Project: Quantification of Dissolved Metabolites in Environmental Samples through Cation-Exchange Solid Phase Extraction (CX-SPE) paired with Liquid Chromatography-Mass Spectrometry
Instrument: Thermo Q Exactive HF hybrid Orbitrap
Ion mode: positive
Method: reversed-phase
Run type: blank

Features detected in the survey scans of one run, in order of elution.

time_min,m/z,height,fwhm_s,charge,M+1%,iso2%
1.03,250.108,1.1e5,3,-,-,-
1.03,100.510,9.2e4,11,-,-,-
1.03,306.002,7.3e4,4,-,-,-
1.03,383.971,6.8e4,4,-,-,-
1.03,171.055,6.5e4,6,-,-,-
1.03,157.097,6.3e4,3,-,-,-
1.03,678.988,6.1e4,3,-,-,-
1.03,299.985,4.2e5,4,-,-,-
1.03,369.007,3.2e5,4,-,-,-
1.03,246.965,2.5e5,4,-,-,-
1.03,334.978,2.4e5,4,-,-,-
1.03,110.522,1.6e5,3,-,-,-
1.03,380.000,1.3e5,5,-,-,-
1.03,221.092,9.1e4,2,-,-,-
1.03,209.043,8.3e4,3,-,-,-
1.03,250.144,8.1e4,2,-,-,-
1.03,156.029,7.3e4,2,-,-,-
1.03,456.074,7.0e4,3,-,-,-
1.03,224.493,6.2e4,4,-,-,-
1.04,144.102,3.3e5,3,-,-,-
1.04,327.980,2.0e5,4,-,-,-
1.04,281.974,1.8e5,4,-,-,-
1.04,238.107,1.5e5,4,-,-,-
1.04,329.018,1.3e5,4,-,-,-
1.04,345.991,1.1e5,4,-,-,-
1.04,325.034,1.0e5,4,-,-,-
1.04,505.951,9.1e4,3,-,-,-
1.04,355.976,9.1e4,4,-,-,-
1.04,439.048,7.7e4,4,-,-,-
1.04,536.084,6.6e4,4,-,-,-
1.04,516.967,6.3e4,3,-,-,-
1.04,102.533,6.1e4,8,-,-,-
1.04,376.004,6.0e4,4,-,-,-
1.04,294.980,5.9e4,3,-,-,-
1.04,307.023,1.9e5,4,-,-,-
1.04,313.991,1.7e5,4,-,-,-
1.04,125.060,1.6e5,7,-,-,-
1.04,495.057,1.2e5,4,-,-,-
1.04,154.123,1.1e5,4,-,-,-
1.04,348.050,1.0e5,4,-,-,-
